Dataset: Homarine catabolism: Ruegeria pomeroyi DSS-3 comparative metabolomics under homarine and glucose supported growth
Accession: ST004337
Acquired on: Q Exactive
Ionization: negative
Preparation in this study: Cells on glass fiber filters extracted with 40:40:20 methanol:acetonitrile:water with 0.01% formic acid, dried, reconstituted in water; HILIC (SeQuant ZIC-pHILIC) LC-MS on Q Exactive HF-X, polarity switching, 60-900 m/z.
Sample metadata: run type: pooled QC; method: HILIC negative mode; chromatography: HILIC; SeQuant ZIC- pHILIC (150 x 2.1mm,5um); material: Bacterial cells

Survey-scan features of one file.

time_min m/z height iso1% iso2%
5.14 89.0231 1.1e5 - -
5.14 91.0288 2.5e5 - -
5.15 105.0445 1.0e5 - -
5.15 61.0166 7.1e4 - -
5.16 194.9052 6.8e4 - -
5.17 107.0354 2.1e5 - -
5.17 100.9448 1.4e5 - -
5.20 98.9477 3.8e5 - -
5.21 101.0595 9.0e4 - -
5.21 134.0460 3.4e5 - -
5.21 116.9273 1.0e5 - -
5.22 61.0163 8.7e4 - -
5.23 61.0167 7.4e4 - -
5.24 134.0460 2.7e5 - -
5.26 98.9477 3.7e5 - -
5.26 61.0173 6.6e4 - -
5.27 98.0234 6.4e4 - -
5.28 111.0551 8.6e4 - -
5.28 61.1153 6.4e4 - -
5.30 164.0707 1.6e5 - -
5.30 91.0288 2.9e5 - -
5.30 68.0129 1.4e5 - -
5.30 110.0347 1.1e5 - -
5.31 82.0398 3.0e5 - -
5.31 132.0556 2.6e5 - -
5.31 121.0507 1.8e5 - -
5.31 120.0555 1.6e5 - -
5.31 107.0431 1.4e5 - -
5.31 145.0509 1.4e5 - -
5.31 133.0508 1.2e5 - -
5.31 136.0504 1.1e5 - -
5.31 123.0551 1.1e5 - -
5.31 131.0352 1.0e5 - -
5.31 118.0398 1.0e5 - -
5.31 163.0615 1.0e5 - -
5.31 148.0505 9.4e4 - -
5.31 124.0504 9.2e4 - -
5.31 150.0662 8.7e4 - -
5.31 157.0509 8.3e4 - -
5.31 171.0666 8.3e4 - -
5.31 159.0666 7.9e4 - -
5.31 122.0347 7.9e4 - -
5.31 147.0665 7.7e4 - -
5.31 108.0554 6.4e4 - -
5.31 186.0776 6.0e4 - -
5.31 66.0084 7.5e4 - -
5.31 95.0238 6.8e4 - -
5.33 98.9477 3.8e5 - -
5.34 292.8912 1.2e5 - -
5.37 98.9477 3.8e5 - -
5.38 61.0165 8.6e4 - -
5.40 61.0166 8.3e4 - -
5.43 133.0508 8.0e4 - -
5.43 103.0387 2.7e5 - -
5.48 61.0166 9.6e4 - -
5.53 61.0007 1.0e5 - -
5.53 61.0170 7.1e4 - -
5.53 98.9477 3.8e5 - -
5.54 78.9656 9.2e4 - -
5.55 98.9477 3.7e5 - -
5.58 163.0615 3.7e5 - -
5.58 120.0555 3.4e5 - -
5.58 66.0085 3.2e5 - -
5.58 135.0665 3.0e5 - -
5.58 133.0508 2.9e5 - -
5.58 136.0505 2.9e5 - -
5.58 134.0349 2.9e5 - -
5.58 122.0347 2.6e5 - -
5.58 118.0398 2.6e5 - -
5.58 148.0505 2.5e5 - -
5.58 68.0129 2.4e5 - -
5.58 175.0616 2.4e5 - -
5.58 124.0504 2.3e5 - -
5.58 131.0352 2.3e5 - -
5.58 92.0241 2.2e5 - -
5.58 150.0662 2.2e5 - -
5.58 147.0666 2.2e5 - -
5.58 171.0667 2.0e5 - -
5.58 159.0666 1.9e5 - -
5.58 65.0132 1.9e5 - -
5.58 123.0552 1.8e5 - -
5.58 105.0445 1.7e5 - -
5.58 138.0662 1.7e5 - -
5.58 110.0347 1.6e5 - -
5.58 95.0238 1.6e5 - -
5.58 157.0509 1.6e5 - -
5.58 108.0554 1.5e5 - -
5.58 134.0712 1.4e5 - -
5.58 84.0190 1.4e5 - -
5.58 130.0399 1.4e5 - -
5.58 202.0727 1.4e5 - -
5.58 160.0618 1.3e5 - -
5.58 65.9972 1.3e5 - -
5.58 177.0772 1.3e5 - -
5.58 162.0663 1.3e5 - -
5.58 108.0190 1.2e5 - -
5.58 149.0458 1.2e5 - -
5.58 98.0235 1.2e5 - -
5.58 186.0776 1.2e5 - -
5.58 111.0188 1.1e5 - -
5.58 173.0822 1.1e5 - -
5.58 161.0457 1.1e5 - -
5.58 146.0713 1.1e5 - -
5.58 97.0394 1.0e5 - -
5.58 225.0888 9.7e4 - -
5.58 189.0772 9.7e4 - -
5.58 200.0935 9.6e4 - -
5.58 111.0551 9.2e4 - -
5.58 96.9588 8.9e4 - -
5.58 137.0345 8.8e4 - -
5.58 90.0085 8.6e4 - -
5.58 125.0344 8.6e4 - -
5.58 140.0455 8.2e4 - -
5.58 161.0822 7.8e4 - -
5.58 172.0619 7.8e4 - -
5.58 112.0395 7.7e4 - -
5.58 162.0775 7.6e4 - -
5.58 129.0595 7.6e4 - -
5.58 190.0727 7.6e4 - -
5.58 174.0774 7.4e4 - -
5.58 96.0554 7.3e4 - -
5.58 67.0288 7.3e4 - -
5.58 198.0779 7.2e4 - -
5.58 187.0615 7.0e4 - -
5.58 144.0556 6.9e4 - -
5.58 204.0885 6.6e4 - -
5.58 135.0553 6.6e4 - -
5.58 69.0081 6.5e4 - -
5.58 113.0344 6.2e4 - -
5.58 160.0506 6.2e4 - -
5.58 165.0772 6.2e4 - -
5.58 133.0396 6.1e4 - -
5.58 98.0347 6.1e4 - -
5.58 104.0241 6.0e4 - -
5.58 214.0798 8.7e4 - -
5.60 61.0168 1.1e5 - -
5.61 61.1153 6.0e4 - -
5.64 96.9835 1.1e5 - -
5.68 98.9477 3.6e5 - -
5.70 98.9477 3.5e5 - -
5.70 61.0166 7.6e4 - -
5.77 96.9761 4.0e5 - -
5.77 98.9477 3.8e5 - -
5.77 61.0168 1.0e5 - -
5.80 98.9477 3.7e5 - -
5.81 131.0352 9.1e4 - -
5.81 136.0504 8.4e4 - -
5.81 66.0084 6.2e4 - -
5.83 82.0400 2.0e5 - -
5.83 157.0509 8.7e4 - -
5.83 147.0665 7.4e4 - -
5.91 139.0581 2.6e5 - -
5.91 61.0166 9.0e4 - -
5.91 159.0666 6.2e4 - -
5.94 98.9477 3.3e5 - -
5.94 139.0581 2.5e5 - -
5.96 98.9477 3.5e5 - -
5.97 61.0167 7.9e4 - -
5.98 186.0776 7.0e4 - -
5.99 61.0165 6.4e4 - -
5.99 139.0581 2.9e5 - -
6.01 109.0394 3.4e5 - -
6.01 91.0289 2.6e5 - -
6.01 145.0509 1.4e5 - -
6.01 121.0507 1.2e5 - -
6.01 133.0508 1.0e5 - -
6.01 130.0399 9.9e4 - -
6.01 131.0352 9.5e4 - -
6.01 134.0348 9.4e4 - -
6.01 118.0398 9.2e4 - -
6.01 171.0667 7.9e4 - -
6.01 163.0616 7.8e4 - -
6.01 147.0666 6.5e4 - -
6.01 159.0666 6.1e4 - -
6.02 61.0169 1.3e5 - -
6.02 128.0341 1.6e5 - -
6.02 61.1154 6.5e4 - -
6.03 98.9477 3.6e5 - -
6.03 139.0581 3.0e5 - -
6.04 214.0798 8.3e4 - -
6.04 292.1917 6.1e4 - -
6.05 61.0167 9.9e4 - -
6.07 107.0353 2.2e5 - -
6.09 80.9639 1.1e5 - -
6.10 108.9950 6.6e4 - -
6.11 82.0397 2.7e5 - -
6.11 136.0505 9.0e4 - -
6.11 214.0797 8.7e4 - -
6.11 66.0084 7.2e4 - -
6.11 96.0554 6.8e4 - -
6.12 98.9477 3.4e5 - -
6.12 61.0166 8.8e4 - -
6.14 98.9477 3.5e5 - -
6.15 98.0235 6.1e4 - -
6.15 96.9835 1.1e5 - -
6.16 65.0132 1.7e5 - -
6.17 131.0352 9.3e4 - -
6.17 122.0347 7.6e4 - -
6.17 159.0666 6.1e4 - -
6.17 111.0187 1.6e5 - -
6.20 109.0394 3.2e5 - -
6.20 61.0165 1.2e5 - -
6.20 110.0347 1.0e5 - -
6.20 61.0169 9.0e4 - -
6.22 115.0752 1.1e5 - -
6.22 101.0595 9.5e4 - -
6.24 243.0618 7.5e4 - -
6.25 306.0577 6.0e4 - -
6.25 116.9273 7.4e4 - -
6.26 61.0167 8.8e4 - -
6.27 121.0508 9.5e4 - -
6.27 157.0509 6.4e4 - -
6.30 61.0170 6.7e4 - -
6.33 214.0800 8.2e4 - -
6.39 61.0165 1.2e5 - -
6.40 61.0173 6.2e4 - -
6.41 98.9477 3.3e5 - -
6.45 91.0288 2.1e5 - -
6.45 92.0241 1.3e5 - -
6.45 131.0352 8.7e4 - -
6.46 85.0282 9.5e4 - -
6.48 98.9477 3.2e5 - -
6.50 159.0765 6.8e4 - -
6.53 165.0183 6.6e4 - -
6.56 98.9477 3.3e5 - -
6.56 122.0347 5.9e4 - -
6.56 123.9008 6.9e4 - -
6.58 68.0129 9.8e4 - -
6.58 214.0794 7.7e4 - -
6.60 133.0508 7.9e4 - -
6.62 98.9477 3.3e5 - -
6.64 310.9018 2.1e5 - -
6.64 61.0006 1.1e5 - -
6.64 61.0164 1.1e5 - -
6.65 61.0172 8.5e4 - -
6.66 292.8913 1.3e5 - -
6.66 85.0282 1.0e5 - -
6.66 233.9236 6.0e4 - -
6.67 98.9477 3.3e5 - -
6.67 128.0341 1.8e5 - -
6.67 121.0507 2.4e5 - -
6.67 133.0508 1.8e5 - -
6.67 118.0398 1.6e5 - -
6.67 135.0664 1.0e5 - -
6.67 175.0616 9.3e4 - -
6.68 214.0799 8.3e4 - -
6.69 145.0509 4.0e5 - -
6.69 134.0348 3.3e5 - -
6.69 118.0398 3.2e5 - -
6.69 148.0505 2.7e5 - -
6.69 135.0665 2.7e5 - -
6.69 163.0615 2.6e5 - -
6.69 122.0347 2.3e5 - -
6.69 171.0666 2.3e5 - -
6.69 147.0665 2.3e5 - -
6.69 175.0616 2.3e5 - -
6.69 131.0352 2.2e5 - -
6.69 105.0445 2.1e5 - -
6.69 157.0509 2.0e5 - -
6.69 130.0399 1.9e5 - -
6.69 159.0666 1.8e5 - -
6.69 150.0662 1.7e5 - -
6.69 136.0505 1.6e5 - -
6.69 162.0663 1.5e5 - -
6.69 186.0777 1.3e5 - -
6.69 119.0238 1.2e5 - -
6.69 146.0713 1.2e5 - -
6.69 108.0554 1.2e5 - -
6.69 177.0772 1.2e5 - -
6.69 172.0619 1.1e5 - -
6.69 189.0773 1.1e5 - -
6.69 198.0778 9.1e4 - -
6.69 144.0556 8.9e4 - -
6.69 149.0457 8.6e4 - -
6.69 161.0456 8.1e4 - -
6.69 121.0395 7.8e4 - -
6.69 90.0085 7.2e4 - -
6.69 161.0822 6.8e4 - -
6.71 122.0347 3.9e5 - -
6.71 135.0664 3.8e5 - -
6.71 148.0505 3.8e5 - -
6.71 120.0555 3.7e5 - -
6.71 134.0348 3.7e5 - -
6.71 124.0504 3.6e5 - -
6.71 92.0241 3.6e5 - -
6.71 95.0237 3.5e5 - -
6.71 108.0190 2.9e5 - -
6.71 65.0132 2.9e5 - -
6.71 133.0508 2.9e5 - -
6.71 110.0347 2.8e5 - -
6.71 123.0551 2.6e5 - -
6.71 150.0662 2.6e5 - -
6.71 108.0554 2.4e5 - -
6.71 118.0398 2.3e5 - -
6.71 147.0666 2.2e5 - -
6.71 131.0352 2.2e5 - -
6.71 175.0616 2.1e5 - -
6.71 138.0661 2.0e5 - -
6.71 105.0445 1.9e5 - -
6.71 134.0711 1.8e5 - -
6.71 97.0394 1.8e5 - -
6.71 111.0551 1.8e5 - -
6.71 171.0667 1.7e5 - -
6.71 157.0509 1.7e5 - -
6.71 159.0667 1.7e5 - -
6.71 65.9972 1.6e5 - -
6.71 130.0399 1.6e5 - -
6.71 149.0457 1.6e5 - -
6.71 160.0617 1.5e5 - -
6.71 177.0773 1.5e5 - -
6.71 202.0727 1.5e5 - -
6.71 98.0235 1.5e5 - -
6.71 111.0187 1.4e5 - -
6.71 125.0344 1.4e5 - -
6.71 162.0663 1.3e5 - -
6.71 112.0503 1.3e5 - -
6.71 186.0776 1.3e5 - -
6.71 173.0822 1.3e5 - -
6.71 69.0081 1.2e5 - -
6.71 137.0457 1.1e5 - -
6.71 113.0344 1.1e5 - -
6.71 67.0289 1.0e5 - -
6.71 161.0455 1.0e5 - -
6.71 140.0454 9.9e4 - -
6.71 146.0712 9.9e4 - -
6.71 96.0554 9.7e4 - -
6.71 98.0347 9.2e4 - -
6.71 127.0501 9.1e4 - -
6.71 152.0455 8.8e4 - -
6.71 94.0034 8.6e4 - -
6.71 139.0501 8.4e4 - -
6.71 172.0618 8.3e4 - -
6.71 144.0556 8.1e4 - -
6.71 93.0081 8.1e4 - -
6.71 151.0615 7.9e4 - -
6.71 165.0771 7.9e4 - -
6.71 137.0345 7.6e4 - -
6.71 135.0552 7.4e4 - -
6.71 164.0455 7.4e4 - -
6.71 198.0778 6.9e4 - -
6.71 216.0884 6.9e4 - -
6.71 96.0077 6.9e4 - -
6.71 191.0929 6.9e4 - -
6.71 162.0775 6.8e4 - -
6.71 104.0241 6.7e4 - -
6.71 190.0726 6.6e4 - -
6.71 133.0395 6.4e4 - -
6.71 187.0617 6.2e4 - -
6.71 138.0297 6.1e4 - -
6.74 98.9477 3.5e5 - -
6.74 61.0169 1.1e5 - -
6.74 189.0771 6.6e4 - -
6.76 61.0167 9.2e4 - -
6.78 133.0508 4.0e5 - -
6.78 98.9477 3.7e5 - -
6.78 118.0398 3.7e5 - -
6.78 134.0348 3.5e5 - -
6.78 131.0352 3.0e5 - -
6.78 148.0505 2.6e5 - -
6.78 175.0616 2.4e5 - -
6.78 163.0616 2.3e5 - -
6.78 147.0665 2.3e5 - -
6.78 122.0347 2.3e5 - -
6.78 136.0505 2.3e5 - -
6.78 135.0665 2.2e5 - -
6.78 130.0399 2.0e5 - -
6.78 171.0666 2.0e5 - -
6.78 105.0445 2.0e5 - -
6.78 159.0667 1.8e5 - -
6.78 157.0509 1.7e5 - -
6.78 92.0241 1.7e5 - -
6.78 150.0663 1.7e5 - -
6.78 108.0554 1.5e5 - -
6.78 124.0504 1.4e5 - -
6.78 186.0776 1.3e5 - -
6.78 177.0772 1.1e5 - -
6.78 146.0713 1.1e5 - -
6.78 172.0619 1.1e5 - -
6.78 133.0395 1.0e5 - -
6.78 162.0663 1.0e5 - -
6.78 149.0458 1.0e5 - -
6.78 189.0773 1.0e5 - -
6.78 90.0085 9.8e4 - -
6.78 108.0190 9.0e4 - -
6.78 161.0458 8.7e4 - -
6.78 200.0935 8.7e4 - -
6.78 93.0081 7.9e4 - -
6.78 96.0554 7.9e4 - -
6.78 160.0616 7.0e4 - -
6.78 135.0553 7.0e4 - -
6.78 202.0726 7.0e4 - -
6.78 216.0884 6.8e4 - -
6.78 191.0932 6.7e4 - -
6.78 173.0823 6.6e4 - -
6.78 144.0556 6.2e4 - -
6.78 164.0455 6.0e4 - -
6.78 173.0458 6.0e4 - -
6.78 95.0238 1.0e5 - -
6.78 82.0398 3.8e5 - -
6.78 66.0084 1.3e5 - -
